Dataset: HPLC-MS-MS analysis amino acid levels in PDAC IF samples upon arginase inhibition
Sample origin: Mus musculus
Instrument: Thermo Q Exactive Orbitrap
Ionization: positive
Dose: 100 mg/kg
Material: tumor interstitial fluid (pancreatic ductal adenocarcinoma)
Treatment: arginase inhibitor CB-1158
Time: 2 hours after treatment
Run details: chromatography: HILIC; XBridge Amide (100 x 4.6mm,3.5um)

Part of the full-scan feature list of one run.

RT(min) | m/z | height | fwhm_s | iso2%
7.98 | 144.048 | 1.6e5 | 13 | -
7.98 | 264.133 | 1.3e5 | 11 | -
7.98 | 74.078 | 5.5e4 | 22 | -
8.01 | 261.144 | 5.4e5 | 8 | -
8.01 | 157.097 | 4.8e5 | 13 | -
8.01 | 126.039 | 4.2e5 | 13 | -
8.01 | 497.127 | 3.7e5 | 8 | -
8.01 | 163.111 | 2.5e5 | 13 | -
8.01 | 366.099 | 1.6e5 | 5 | -
8.01 | 183.043 | 1.1e5 | 8 | -
8.01 | 249.095 | 1.0e5 | 8 | -
8.01 | 415.009 | 8.8e4 | 13 | -
8.01 | 84.057 | 6.3e4 | 29 | -
8.03 | 388.081 | 2.4e5 | 8 | -
8.03 | 120.081 | 2.4e5 | 37 | -
8.03 | 394.094 | 2.3e5 | 6 | -
8.03 | 140.108 | 2.1e5 | 36 | -
8.03 | 84.081 | 1.6e5 | 27 | -
8.03 | 404.056 | 1.5e5 | 6 | -
8.03 | 231.133 | 1.4e5 | 11 | -
8.03 | 255.101 | 1.3e5 | 10 | -
8.03 | 237.147 | 1.2e5 | 7 | -
8.03 | 274.059 | 1.2e5 | 10 | -
8.03 | 74.072 | 9.8e4 | 13 | -
8.05 | 121.087 | 7.8e5 | 11 | 19
8.05 | 176.008 | 3.9e5 | 9 | -
8.05 | 160.034 | 3.2e5 | 7 | -
8.05 | 182.022 | 2.1e5 | 7 | -
8.05 | 166.048 | 1.8e5 | 7 | -
8.05 | 191.982 | 1.4e5 | 7 | -
8.05 | 214.038 | 1.4e5 | 9 | -
8.05 | 186.112 | 1.2e5 | 17 | -
8.05 | 230.186 | 1.2e5 | 17 | -
8.05 | 142.086 | 1.0e5 | 22 | -
8.05 | 220.052 | 6.9e4 | 6 | -
8.05 | 326.947 | 6.6e4 | 6 | -
8.08 | 116.076 | 5.7e5 | 11 | -
8.08 | 122.090 | 3.2e5 | 11 | -
8.08 | 116.078 | 2.3e5 | 9 | -
8.08 | 285.013 | 2.1e5 | 6 | -
8.08 | 255.065 | 1.9e5 | 11 | -
8.08 | 261.079 | 1.1e5 | 10 | -
8.08 | 109.076 | 8.1e4 | 26 | -
8.10 | 269.039 | 2.4e5 | 9 | -
8.10 | 377.091 | 2.1e5 | 7 | -
8.10 | 127.050 | 1.6e5 | 10 | -
8.10 | 221.042 | 1.1e5 | 7 | -
8.10 | 164.074 | 8.5e4 | 10 | -
8.10 | 145.099 | 7.0e4 | 9 | -
8.10 | 225.188 | 6.1e4 | 17 | -
8.10 | 149.071 | 5.5e4 | 22 | -
8.13 | 205.068 | 5.6e5 | 9 | -
8.13 | 355.109 | 4.5e5 | 9 | -
8.13 | 104.120 | 2.0e5 | 29 | -
8.13 | 375.097 | 1.1e5 | 17 | -
8.13 | 275.159 | 8.7e4 | 10 | -
8.13 | 415.047 | 7.6e4 | 7 | -
8.13 | 104.079 | 7.0e4 | 14 | -
8.13 | 166.107 | 5.6e4 | 10 | -
8.15 | 211.273 | 3.4e5 | 24 | -
8.15 | 497.139 | 2.7e5 | 7 | -
8.15 | 297.144 | 2.0e5 | 13 | -
8.15 | 81.988 | 2.0e5 | 24 | -
8.15 | 279.047 | 2.0e5 | 13 | -
8.15 | 277.089 | 1.2e5 | 12 | -
8.15 | 127.086 | 8.7e4 | 47 | -
8.15 | 60.056 | 8.0e4 | 13 | -
8.15 | 272.045 | 6.1e4 | 7 | -
8.15 | 126.091 | 5.3e4 | 12 | -
8.15 | 165.009 | 4.7e4 | 7 | -
8.15 | 67.012 | 4.6e4 | 6 | -
8.15 | 94.065 | 4.5e4 | 15 | -
8.15 | 221.024 | 4.1e4 | 9 | -
8.17 | 219.026 | 4.9e5 | 12 | -
8.17 | 481.165 | 3.7e5 | 9 | -
8.17 | 459.183 | 3.3e5 | 9 | -
8.17 | 263.073 | 2.8e5 | 10 | -
8.17 | 288.148 | 2.6e5 | 10 | -
8.17 | 231.093 | 2.5e5 | 9 | -
8.17 | 127.032 | 2.4e5 | 12 | -
8.17 | 289.143 | 2.1e5 | 12 | -
8.17 | 224.125 | 2.1e5 | 9 | -
8.17 | 196.096 | 2.1e5 | 9 | -
8.17 | 246.107 | 2.0e5 | 7 | -
8.17 | 262.081 | 2.0e5 | 9 | -
8.17 | 224.061 | 1.8e5 | 10 | -
8.17 | 293.063 | 1.5e5 | 12 | -
8.17 | 318.190 | 1.1e5 | 7 | -
8.17 | 207.098 | 1.0e5 | 10 | -
8.17 | 208.087 | 8.3e4 | 9 | -
8.17 | 253.075 | 8.2e4 | 9 | -
8.17 | 278.080 | 7.9e4 | 6 | -
8.17 | 216.226 | 7.4e4 | 19 | -
8.17 | 180.068 | 6.1e4 | 6 | -
8.17 | 309.068 | 5.4e4 | 7 | -
8.17 | 154.215 | 5.4e4 | 15 | -
8.17 | 188.102 | 5.3e4 | 6 | -
8.17 | 151.086 | 4.7e4 | 13 | -
8.17 | 306.007 | 4.2e4 | 9 | -
8.17 | 326.009 | 4.1e4 | 7 | -
